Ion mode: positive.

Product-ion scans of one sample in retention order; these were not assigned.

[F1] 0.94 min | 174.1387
mz:155.1261 ab:999
mz:138.0998 ab:404
mz:120.0890 ab:93
mz:156.1288 ab:86
mz:174.1388 ab:60
mz:96.0888 ab:57
mz:156.1100 ab:51
mz:154.1228 ab:45
mz:55.0183 ab:41
mz:110.1046 ab:34
mz:137.0964 ab:34
mz:139.1034 ab:28
mz:95.0855 ab:25
mz:56.0216 ab:21
mz:94.0732 ab:18
mz:92.0575 ab:17
mz:137.1156 ab:16
mz:67.0545 ab:12

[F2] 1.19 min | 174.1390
mz:155.1261 ab:999
mz:138.0998 ab:380
mz:156.1292 ab:85
mz:120.0891 ab:83
mz:174.1389 ab:66
mz:96.0889 ab:52
mz:156.1101 ab:48
mz:154.1228 ab:47
mz:55.0183 ab:37
mz:110.1047 ab:33
mz:137.0965 ab:33
mz:139.1036 ab:28
mz:95.0855 ab:25
mz:56.0217 ab:18
mz:92.0576 ab:17
mz:94.0733 ab:17
mz:137.1158 ab:16
mz:68.0579 ab:11

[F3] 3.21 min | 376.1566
mz:180.0282 ab:999
mz:179.0359 ab:276
mz:178.0324 ab:235
mz:181.0315 ab:207
mz:72.0810 ab:201
mz:376.1564 ab:53
mz:152.0331 ab:51
mz:225.0857 ab:37
mz:73.0844 ab:34
mz:330.0963 ab:15
mz:151.0409 ab:14
mz:150.0374 ab:14
mz:224.0939 ab:10

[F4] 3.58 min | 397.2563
mz:397.2561 ab:999
mz:101.0598 ab:54
mz:72.0812 ab:38
mz:180.1022 ab:34
mz:345.2421 ab:32
mz:289.1275 ab:29
mz:86.0963 ab:29
mz:112.8446 ab:29
mz:166.0867 ab:29
mz:114.9070 ab:28
mz:83.1016 ab:25
mz:63.0708 ab:25
mz:52.9267 ab:24
mz:57.0583 ab:23
mz:60.9466 ab:23

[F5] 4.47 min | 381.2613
mz:381.2613 ab:999
mz:253.1412 ab:17

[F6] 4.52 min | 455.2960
mz:455.2961 ab:999
mz:95.0856 ab:145
mz:414.2972 ab:139
mz:205.1232 ab:133
mz:81.0698 ab:125
mz:165.0912 ab:118
mz:187.1045 ab:115
mz:117.0700 ab:109
mz:161.1328 ab:106
mz:321.6821 ab:106
mz:109.1012 ab:100
mz:351.4161 ab:95
mz:287.9239 ab:92
mz:145.1015 ab:91
mz:365.7465 ab:91
mz:123.8885 ab:84
mz:73.0724 ab:77
mz:61.0808 ab:77

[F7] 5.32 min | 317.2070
mz:317.2067 ab:999
mz:90.9767 ab:132
mz:99.0441 ab:108
mz:76.0396 ab:95
mz:113.0600 ab:88
mz:109.1014 ab:81
mz:95.0854 ab:71
mz:69.0703 ab:65
mz:81.0702 ab:64
mz:97.0648 ab:63
mz:199.0756 ab:63
mz:192.2116 ab:61
mz:247.1917 ab:60
mz:121.1019 ab:59
mz:300.7939 ab:58
mz:111.0805 ab:58
mz:93.0701 ab:58
mz:86.0386 ab:52

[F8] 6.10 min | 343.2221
mz:343.2223 ab:999
mz:89.0599 ab:54
mz:95.0856 ab:35
mz:90.9766 ab:35
mz:91.8893 ab:34
mz:107.0856 ab:29
mz:83.0856 ab:29
mz:121.1012 ab:27
mz:69.0702 ab:26
mz:297.3082 ab:24
mz:213.7634 ab:24
mz:76.9223 ab:24
mz:108.9831 ab:23
mz:80.9479 ab:21
mz:67.0546 ab:19

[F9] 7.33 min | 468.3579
mz:468.3574 ab:999
mz:89.0597 ab:221
mz:186.0658 ab:205
mz:133.0863 ab:135
mz:90.9766 ab:131
mz:305.2812 ab:108
mz:158.9640 ab:90
mz:372.7941 ab:81
mz:128.9537 ab:78
mz:346.2528 ab:74
mz:226.9518 ab:73
mz:282.2860 ab:72
mz:376.1657 ab:67
mz:399.3650 ab:66
mz:110.8429 ab:63
mz:136.9998 ab:57
mz:89.0925 ab:57

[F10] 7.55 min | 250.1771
mz:250.1776 ab:999
mz:110.0715 ab:102
mz:91.8880 ab:86
mz:59.0496 ab:83
mz:193.0843 ab:80
mz:97.0759 ab:69
mz:114.8748 ab:65
mz:165.1427 ab:64
mz:94.0130 ab:64
mz:74.0464 ab:63
mz:93.0698 ab:62
mz:57.0340 ab:53
mz:60.9436 ab:52

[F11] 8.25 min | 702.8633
mz:226.9516 ab:999
mz:158.9642 ab:628
mz:90.9767 ab:577
mz:362.9265 ab:111
mz:294.9390 ab:28
mz:227.9550 ab:20
mz:430.9135 ab:18
mz:159.9676 ab:13

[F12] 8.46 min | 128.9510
mz:87.0041 ab:999
mz:113.9639 ab:689
mz:60.0561 ab:103
mz:77.9990 ab:101
mz:88.9527 ab:99
mz:96.0094 ab:92
mz:84.0445 ab:64
mz:86.0065 ab:56
mz:111.9685 ab:44
mz:84.0809 ab:37
mz:71.0607 ab:36
mz:112.9669 ab:33
mz:87.0554 ab:22
mz:85.0511 ab:21
mz:106.9633 ab:20
mz:88.0870 ab:20
mz:72.9373 ab:16
mz:86.9558 ab:16

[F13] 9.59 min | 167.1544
mz:84.9598 ab:999
mz:167.1545 ab:257
mz:102.9704 ab:170
mz:143.9971 ab:62
mz:120.9812 ab:40
mz:128.0196 ab:34
mz:125.9868 ab:33
mz:109.0650 ab:27
mz:89.0598 ab:25
mz:146.0300 ab:19
mz:151.0968 ab:17
mz:120.0812 ab:13
mz:85.9631 ab:12
mz:116.9663 ab:12
mz:56.9653 ab:12
mz:118.0350 ab:11
mz:107.0855 ab:10
